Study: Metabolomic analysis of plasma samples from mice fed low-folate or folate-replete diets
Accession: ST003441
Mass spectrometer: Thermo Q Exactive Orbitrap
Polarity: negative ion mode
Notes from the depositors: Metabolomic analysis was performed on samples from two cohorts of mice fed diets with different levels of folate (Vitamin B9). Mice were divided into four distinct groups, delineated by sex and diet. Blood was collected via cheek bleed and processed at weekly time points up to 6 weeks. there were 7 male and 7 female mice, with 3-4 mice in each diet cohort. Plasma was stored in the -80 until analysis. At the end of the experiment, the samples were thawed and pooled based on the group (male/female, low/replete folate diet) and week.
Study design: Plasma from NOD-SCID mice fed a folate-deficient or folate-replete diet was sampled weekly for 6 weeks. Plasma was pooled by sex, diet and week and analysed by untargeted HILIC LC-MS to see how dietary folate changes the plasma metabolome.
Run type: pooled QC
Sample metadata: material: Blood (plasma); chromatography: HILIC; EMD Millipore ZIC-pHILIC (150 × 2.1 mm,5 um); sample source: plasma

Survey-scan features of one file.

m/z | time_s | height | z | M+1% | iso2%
180.034 | 218 | 2.6e5 | - | - | -
227.068 | 218 | 7.5e4 | - | - | -
220.977 | 218 | 5.2e4 | - | - | -
255.089 | 220 | 8.4e4 | - | - | -
193.062 | 220 | 8.2e4 | - | - | -
264.001 | 221 | 9.8e4 | - | - | -
82.030 | 221 | 3.8e4 | - | - | -
85.030 | 222 | 1.5e5 | - | - | -
429.081 | 222 | 7.9e4 | - | - | -
251.104 | 222 | 5.5e4 | - | - | -
147.067 | 223 | 1.5e5 | - | - | -
218.997 | 223 | 8.4e4 | - | - | -
173.046 | 223 | 8.4e4 | - | - | -
138.039 | 223 | 4.3e4 | - | - | -
145.026 | 223 | 3.7e4 | - | - | -
169.018 | 224 | 2.6e5 | - | - | -
203.998 | 224 | 2.2e5 | - | - | -
243.135 | 224 | 5.3e4 | - | - | -
203.003 | 226 | 1.6e5 | - | - | -
177.023 | 226 | 1.0e5 | - | - | -
233.013 | 226 | 8.4e4 | - | - | -
283.083 | 226 | 7.1e4 | - | - | -
396.866 | 226 | 6.0e4 | - | - | -
155.947 | 226 | 3.9e4 | - | - | -
474.844 | 226 | 3.6e4 | - | - | -
227.998 | 227 | 3.9e5 | 1 | 10 | 6
280.904 | 227 | 7.9e4 | - | - | -
411.091 | 227 | 4.1e4 | - | - | -
133.992 | 228 | 5.1e4 | - | - | -
292.892 | 228 | 3.5e4 | - | - | -
138.056 | 229 | 5.0e4 | - | - | -
400.210 | 229 | 4.3e4 | - | - | -
229.120 | 230 | 1.1e5 | - | - | -
232.120 | 230 | 8.6e4 | - | - | -
135.945 | 230 | 4.6e4 | - | - | -
191.083 | 230 | 4.4e4 | - | - | -
335.136 | 232 | 8.5e4 | - | - | -
204.914 | 233 | 3.6e4 | - | - | -
210.045 | 233 | 3.6e4 | - | - | -
79.957 | 234 | 1.7e5 | - | - | -
200.003 | 234 | 5.5e4 | - | - | -
378.033 | 234 | 4.0e4 | - | - | -
202.019 | 235 | 9.8e4 | - | - | -
207.088 | 235 | 6.0e4 | - | - | -
200.174 | 235 | 3.8e4 | - | - | -
132.045 | 236 | 1.1e5 | - | - | -
262.048 | 236 | 9.1e4 | - | - | -
79.957 | 238 | 3.2e5 | - | - | -
251.079 | 238 | 8.0e4 | - | - | -
226.049 | 238 | 5.1e4 | - | - | -
194.080 | 238 | 4.4e4 | - | - | -
263.040 | 238 | 4.2e4 | - | - | -
401.047 | 240 | 4.8e4 | - | - | -
136.041 | 240 | 3.7e4 | - | - | -
117.056 | 241 | 1.3e5 | - | - | -
158.062 | 241 | 6.5e4 | - | - | -
229.145 | 241 | 4.7e4 | - | - | -
424.095 | 241 | 3.5e4 | - | - | -
213.002 | 242 | 2.3e5 | - | - | -
248.974 | 242 | 9.3e4 | - | - | -
613.222 | 242 | 6.3e4 | - | - | -
131.038 | 242 | 5.7e4 | - | - | -
83.025 | 242 | 3.8e4 | - | - | -
182.965 | 242 | 3.6e4 | - | - | -
507.953 | 244 | 1.0e5 | - | - | -
252.088 | 244 | 8.1e4 | - | - | -
309.902 | 244 | 4.5e4 | - | - | -
130.931 | 244 | 4.1e4 | - | - | -
671.174 | 244 | 4.0e4 | - | - | -
291.960 | 244 | 3.6e4 | - | - | -
423.091 | 245 | 2.3e5 | - | - | -
462.969 | 245 | 1.0e5 | - | - | -
100.986 | 245 | 7.3e4 | - | - | -
483.066 | 245 | 6.8e4 | - | - | -
425.013 | 245 | 6.0e4 | - | - | -
489.942 | 245 | 5.8e4 | - | - | -
249.959 | 245 | 4.2e4 | - | - | -
311.899 | 245 | 4.0e4 | - | - | -
658.084 | 245 | 4.0e4 | - | - | -
82.041 | 245 | 3.7e4 | - | - | -
233.985 | 246 | 3.6e5 | 1 | 9 | -
463.946 | 246 | 2.2e5 | 1 | 21 | 18
132.045 | 246 | 2.0e5 | - | - | -
211.989 | 246 | 1.8e5 | - | - | -
173.102 | 246 | 1.7e5 | - | - | -
212.082 | 246 | 1.1e5 | - | - | -
273.977 | 246 | 9.5e4 | - | - | -
195.114 | 246 | 8.7e4 | - | - | -
349.003 | 246 | 8.3e4 | - | - | -
211.983 | 246 | 5.4e4 | - | - | -
132.057 | 246 | 5.2e4 | - | - | -
220.062 | 246 | 4.5e4 | - | - | -
567.921 | 246 | 4.3e4 | - | - | -
493.914 | 246 | 3.9e4 | - | - | -
385.968 | 247 | 1.1e5 | - | - | -
116.051 | 247 | 4.3e4 | - | - | -
205.868 | 247 | 3.5e4 | - | - | -
115.040 | 248 | 3.3e5 | - | - | -
165.056 | 248 | 2.5e5 | - | - | -
107.050 | 248 | 2.2e5 | 1 | 12 | -
380.906 | 248 | 4.6e4 | - | - | -
559.120 | 248 | 4.2e4 | - | - | -
211.968 | 248 | 4.1e4 | - | - | -
472.141 | 248 | 3.9e4 | - | - | -
136.992 | 249 | 9.0e4 | - | - | -
212.086 | 249 | 8.7e4 | - | - | -
211.923 | 249 | 5.8e4 | - | - | -
201.018 | 249 | 5.4e4 | - | - | -
106.043 | 249 | 4.0e4 | - | - | -
211.919 | 251 | 3.5e4 | - | - | -
148.907 | 252 | 1.8e5 | - | - | -
180.067 | 252 | 4.4e4 | - | - | -
390.124 | 253 | 4.8e4 | - | - | -
208.029 | 253 | 3.5e4 | - | - | -
159.030 | 254 | 3.6e4 | - | - | -
353.001 | 255 | 1.4e5 | 1 | 15 | -
259.130 | 255 | 5.2e4 | - | - | -
180.879 | 255 | 5.2e4 | - | - | -
164.987 | 255 | 4.4e4 | - | - | -
112.041 | 257 | 2.7e5 | - | - | -
178.881 | 257 | 1.3e5 | - | - | -
109.041 | 257 | 8.5e4 | - | - | -
333.008 | 257 | 7.0e4 | - | - | -
75.009 | 257 | 5.6e4 | - | - | -
440.873 | 257 | 4.3e4 | - | - | -
111.009 | 257 | 4.1e4 | - | - | -
188.093 | 258 | 1.5e5 | - | - | -
220.937 | 258 | 8.7e4 | - | - | -
320.896 | 258 | 5.9e4 | - | - | -
396.043 | 258 | 5.3e4 | - | - | -
225.089 | 258 | 4.1e4 | - | - | -
131.072 | 259 | 1.3e5 | - | - | -
298.914 | 259 | 1.2e5 | - | - | -
153.020 | 259 | 4.0e4 | - | - | -
200.003 | 261 | 1.5e5 | - | - | -
188.940 | 261 | 3.9e4 | - | - | -
158.083 | 263 | 6.0e4 | - | - | -
188.987 | 263 | 3.7e4 | - | - | -
214.018 | 264 | 4.4e5 | 1 | 8 | 6
163.041 | 264 | 5.9e4 | - | - | -
303.073 | 265 | 6.0e4 | - | - | -
202.109 | 266 | 8.6e4 | - | - | -
151.007 | 266 | 6.0e4 | - | - | -
387.142 | 267 | 9.8e4 | - | - | -
470.010 | 267 | 4.6e4 | - | - | -
297.918 | 267 | 4.0e4 | - | - | -
275.936 | 269 | 3.6e4 | - | - | -
273.081 | 270 | 3.5e4 | - | - | -
197.155 | 271 | 4.1e4 | - | - | -
215.104 | 272 | 2.6e5 | 1 | 11 | -
221.094 | 272 | 3.7e4 | - | - | -
293.117 | 273 | 8.3e4 | - | - | -
223.076 | 273 | 5.6e4 | - | - | -
219.088 | 273 | 5.2e4 | - | - | -
338.137 | 273 | 3.6e4 | - | - | -
200.093 | 275 | 8.0e4 | - | - | -
195.034 | 275 | 6.5e4 | - | - | -
399.059 | 275 | 4.3e4 | - | - | -
185.013 | 276 | 1.2e5 | - | - | -
99.009 | 276 | 5.5e4 | - | - | -
86.025 | 276 | 4.0e4 | - | - | -
174.078 | 277 | 4.1e5 | 1 | 8 | -
348.043 | 278 | 3.2e5 | 1 | 12 | -
256.156 | 278 | 1.2e5 | - | - | -
202.073 | 278 | 1.0e5 | - | - | -
322.078 | 278 | 6.7e4 | - | - | -
371.145 | 278 | 6.0e4 | - | - | -
150.018 | 278 | 3.8e4 | - | - | -
276.932 | 279 | 1.2e5 | - | - | -
164.058 | 279 | 5.3e4 | - | - | -
400.055 | 280 | 1.6e5 | 1 | 20 | -
155.002 | 280 | 9.0e4 | - | - | -
385.166 | 280 | 4.1e4 | - | - | -
73.030 | 282 | 1.7e5 | - | - | -
240.086 | 282 | 3.7e4 | - | - | -
115.071 | 283 | 4.4e5 | 1 | 4 | -
117.020 | 284 | 9.2e4 | - | - | -
129.020 | 284 | 9.2e4 | - | - | -
117.056 | 284 | 8.3e4 | - | - | -
145.051 | 284 | 6.2e4 | - | - | -
222.992 | 286 | 1.8e5 | - | - | -
392.070 | 286 | 1.0e5 | 1 | 18 | -
221.031 | 286 | 4.1e4 | - | - | -
110.036 | 288 | 5.4e4 | - | - | -
147.067 | 291 | 1.5e5 | - | - | -
88.041 | 291 | 4.9e4 | - | - | -
218.997 | 292 | 2.3e5 | 1 | 8 | 15
114.020 | 292 | 6.8e4 | - | - | -
235.073 | 292 | 4.5e4 | - | - | -
164.003 | 292 | 3.7e4 | - | - | -
125.900 | 295 | 1.2e5 | - | - | -
227.129 | 295 | 4.9e4 | - | - | -
120.057 | 295 | 3.9e4 | - | - | -
336.131 | 295 | 3.9e4 | - | - | -
454.151 | 295 | 3.9e4 | - | - | -
189.005 | 295 | 3.5e4 | - | - | -
352.137 | 296 | 4.9e4 | - | - | -
296.101 | 296 | 3.8e4 | - | - | -
96.009 | 296 | 3.8e4 | - | - | -
130.051 | 297 | 1.5e5 | - | - | -
166.052 | 297 | 5.5e4 | - | - | -
135.971 | 298 | 3.9e4 | - | - | -
327.025 | 300 | 3.9e5 | 1 | 15 | 32
84.951 | 300 | 2.8e5 | - | - | -
79.957 | 300 | 8.1e4 | - | - | -
166.016 | 300 | 7.0e4 | - | - | -
174.091 | 300 | 4.4e4 | - | - | -
219.172 | 300 | 3.8e4 | - | - | -
348.065 | 301 | 2.5e5 | - | - | -
418.169 | 301 | 2.5e5 | 1 | 11 | 6
351.134 | 301 | 2.0e5 | - | - | -
425.014 | 301 | 1.3e5 | - | - | -
164.066 | 301 | 1.0e5 | - | - | -
265.045 | 301 | 1.0e5 | - | - | -
204.064 | 301 | 1.0e5 | - | - | -
122.025 | 301 | 4.6e4 | - | - | -
353.116 | 301 | 4.3e4 | - | - | -
495.119 | 301 | 4.1e4 | - | - | -
417.962 | 301 | 3.7e4 | - | - | -
424.018 | 301 | 3.6e4 | - | - | -
124.052 | 301 | 3.6e4 | - | - | -
173.096 | 302 | 4.5e5 | - | - | -
168.014 | 302 | 1.8e5 | - | - | -
410.089 | 302 | 1.2e5 | - | - | -
164.079 | 302 | 7.2e4 | - | - | -
306.059 | 302 | 7.0e4 | - | - | -
165.069 | 302 | 5.4e4 | - | - | -
164.078 | 302 | 4.5e4 | - | - | -
502.992 | 302 | 4.1e4 | - | - | -
256.920 | 302 | 3.7e4 | - | - | -
281.037 | 302 | 3.5e4 | - | - | -
156.076 | 303 | 2.3e5 | - | - | -
425.121 | 303 | 1.6e5 | 1 | 29 | -
279.040 | 303 | 8.6e4 | - | - | -
188.987 | 303 | 5.0e4 | - | - | -
329.040 | 303 | 4.7e4 | - | - | -
214.092 | 303 | 4.6e4 | - | - | -
164.063 | 303 | 4.5e4 | - | - | -
433.107 | 303 | 3.9e4 | - | - | -
371.188 | 303 | 3.6e4 | - | - | -
166.011 | 303 | 3.5e4 | - | - | -
361.161 | 304 | 1.6e5 | - | - | -
411.124 | 304 | 9.1e4 | - | - | -
84.009 | 304 | 6.6e4 | - | - | -
144.067 | 304 | 4.7e4 | - | - | -
216.088 | 304 | 3.5e4 | - | - | -
135.045 | 305 | 1.8e5 | - | - | -
375.161 | 305 | 7.4e4 | - | - | -
410.158 | 307 | 1.4e5 | 1 | 20 | -
420.185 | 307 | 6.8e4 | - | - | -
190.073 | 307 | 4.5e4 | - | - | -
174.093 | 307 | 4.3e4 | - | - | -
119.050 | 307 | 4.0e4 | - | - | -
203.033 | 307 | 3.6e4 | - | - | -
355.017 | 308 | 1.6e5 | - | - | -
163.041 | 308 | 1.3e5 | - | - | -
267.060 | 308 | 6.9e4 | - | - | -
427.137 | 308 | 6.5e4 | - | - | -
174.041 | 308 | 6.4e4 | - | - | -
166.013 | 308 | 3.9e4 | - | - | -
363.003 | 309 | 6.3e4 | - | - | -
181.048 | 309 | 5.3e4 | - | - | -
175.025 | 309 | 4.4e4 | - | - | -
123.057 | 310 | 1.3e5 | - | - | -
264.001 | 310 | 1.0e5 | - | - | -
427.030 | 310 | 4.5e4 | - | - | -
210.045 | 310 | 4.4e4 | - | - | -
239.041 | 313 | 8.5e4 | - | - | -
198.025 | 313 | 6.0e4 | - | - | -
317.018 | 313 | 5.9e4 | - | - | -
94.984 | 313 | 3.5e4 | - | - | -
326.125 | 314 | 1.2e5 | 1 | 23 | -
135.067 | 315 | 3.0e5 | - | - | -
142.051 | 315 | 1.6e5 | - | - | -
336.154 | 315 | 3.6e4 | - | - | -
132.997 | 316 | 4.7e4 | - | - | -
158.083 | 317 | 3.6e5 | 1 | 9 | -
197.032 | 317 | 6.6e4 | - | - | -
104.044 | 319 | 1.1e5 | - | - | -
71.014 | 319 | 1.1e5 | - | - | -
162.961 | 319 | 5.1e4 | - | - | -
116.040 | 319 | 4.3e4 | - | - | -
269.067 | 320 | 4.0e5 | 1 | 16 | -
117.037 | 320 | 1.5e5 | - | - | -
173.958 | 321 | 1.1e5 | - | - | -
220.977 | 321 | 1.0e5 | - | - | -
180.034 | 321 | 9.5e4 | - | - | -
195.014 | 321 | 3.6e4 | - | - | -
215.129 | 322 | 8.1e4 | - | - | -
208.935 | 322 | 5.3e4 | - | - | -
443.033 | 322 | 4.4e4 | - | - | -
140.978 | 322 | 3.9e4 | - | - | -
226.084 | 323 | 1.5e5 | - | - | -
194.940 | 323 | 5.6e4 | - | - | -
284.126 | 323 | 5.0e4 | - | - | -
133.051 | 325 | 1.2e5 | - | - | -
292.892 | 325 | 5.9e4 | - | - | -
244.120 | 325 | 4.9e4 | - | - | -
310.903 | 325 | 4.2e4 | - | - | -
207.831 | 326 | 9.8e4 | - | - | -
292.768 | 326 | 4.9e4 | - | - | -
253.120 | 327 | 1.7e5 | - | - | -
263.024 | 327 | 1.5e5 | - | - | -
411.091 | 327 | 8.2e4 | - | - | -
116.960 | 327 | 3.7e4 | - | - | -
467.142 | 328 | 5.5e4 | - | - | -
150.023 | 328 | 4.6e4 | - | - | -
188.940 | 328 | 4.4e4 | - | - | -
205.868 | 328 | 3.5e4 | - | - | -
130.082 | 331 | 4.7e4 | - | - | -
204.914 | 331 | 4.1e4 | - | - | -
90.028 | 332 | 4.6e5 | 1 | 6 | -
317.052 | 332 | 1.2e5 | - | - | -
191.020 | 332 | 1.0e5 | - | - | -
172.098 | 332 | 8.8e4 | - | - | -
571.302 | 332 | 4.7e4 | - | - | -
130.931 | 332 | 4.2e4 | - | - | -
170.083 | 332 | 3.9e4 | - | - | -
260.918 | 332 | 3.9e4 | - | - | -
156.944 | 332 | 3.6e4 | - | - | -
215.104 | 332 | 3.6e4 | - | - | -
232.925 | 333 | 2.5e5 | - | - | -
419.012 | 333 | 6.7e4 | - | - | -
164.036 | 333 | 6.3e4 | - | - | -
343.064 | 333 | 5.5e4 | - | - | -
360.125 | 333 | 4.2e4 | - | - | -
392.033 | 333 | 3.7e4 | - | - | -
317.149 | 333 | 3.6e4 | - | - | -
160.062 | 334 | 4.4e5 | - | - | -
304.053 | 334 | 3.9e5 | - | - | -
336.899 | 334 | 3.2e5 | - | - | -
292.141 | 334 | 2.7e5 | - | - | -
214.833 | 334 | 2.7e5 | - | - | -
89.046 | 334 | 1.6e5 | - | - | -
265.148 | 334 | 1.3e5 | - | - | -
243.124 | 334 | 1.1e5 | - | - | -
887.566 | 334 | 1.1e5 | - | - | -
465.305 | 334 | 8.5e4 | - | - | -
205.072 | 334 | 5.4e4 | - | - | -
146.061 | 334 | 4.6e4 | - | - | -
202.062 | 334 | 3.9e4 | - | - | -
461.161 | 334 | 3.8e4 | - | - | -
132.868 | 335 | 4.6e5 | - | - | -
258.921 | 335 | 3.2e5 | - | - | -
826.074 | 335 | 2.9e5 | 1 | 42 | -
212.835 | 335 | 2.7e5 | - | - | -
125.900 | 335 | 2.1e5 | - | - | -
174.955 | 335 | 8.2e4 | - | - | -
144.046 | 335 | 8.0e4 | - | - | -
103.999 | 335 | 7.4e4 | - | - | -
353.035 | 335 | 7.4e4 | - | - | -
381.044 | 335 | 6.8e4 | - | - | -
296.764 | 335 | 5.1e4 | - | - | -
386.183 | 335 | 5.1e4 | - | - | -
377.143 | 335 | 4.6e4 | - | - | -
309.120 | 335 | 3.8e4 | - | - | -
74.025 | 335 | 3.7e4 | - | - | -
103.015 | 336 | 2.4e5 | - | - | -
216.831 | 336 | 1.3e5 | - | - | -
136.863 | 336 | 1.2e5 | - | - | -
231.069 | 336 | 1.2e5 | - | - | -
396.866 | 336 | 6.7e4 | - | - | -
130.094 | 336 | 6.0e4 | - | - | -
299.158 | 336 | 5.6e4 | - | - | -
89.002 | 338 | 3.6e5 | - | - | -
130.092 | 338 | 1.0e5 | - | - | -
188.061 | 338 | 9.7e4 | - | - | -
258.079 | 338 | 8.3e4 | - | - | -
310.130 | 338 | 6.4e4 | - | - | -
311.070 | 338 | 5.9e4 | - | - | -
428.289 | 339 | 1.3e5 | - | - | -
130.127 | 339 | 8.6e4 | - | - | -
290.991 | 339 | 7.0e4 | - | - | -
276.045 | 339 | 6.5e4 | - | - | -
203.869 | 339 | 5.9e4 | - | - | -
134.047 | 339 | 4.8e4 | - | - | -
223.799 | 340 | 3.7e5 | - | - | -
189.058 | 340 | 2.7e5 | - | - | -
283.164 | 340 | 2.0e5 | - | - | -
130.093 | 340 | 2.0e5 | - | - | -
367.964 | 340 | 1.5e5 | - | - | -
205.160 | 340 | 1.0e5 | - | - | -
341.176 | 340 | 8.8e4 | - | - | -
207.078 | 340 | 8.4e4 | - | - | -
337.899 | 340 | 8.3e4 | - | - | -
124.041 | 340 | 4.3e4 | - | - | -
221.801 | 341 | 3.2e5 | - | - | -
125.900 | 341 | 2.2e5 | - | - | -
96.978 | 341 | 2.0e5 | - | - | -
206.047 | 341 | 1.5e5 | - | - | -
444.942 | 341 | 1.4e5 | - | - | -
330.943 | 341 | 1.4e5 | - | - | -
290.093 | 341 | 1.1e5 | - | - | -
231.049 | 341 | 1.0e5 | - | - | -
237.005 | 341 | 9.4e4 | - | - | -
128.997 | 341 | 8.3e4 | - | - | -
375.024 | 341 | 8.0e4 | - | - | -
187.033 | 342 | 4.5e5 | - | - | -
347.957 | 342 | 2.0e5 | - | - | -
116.935 | 342 | 1.8e5 | - | - | -
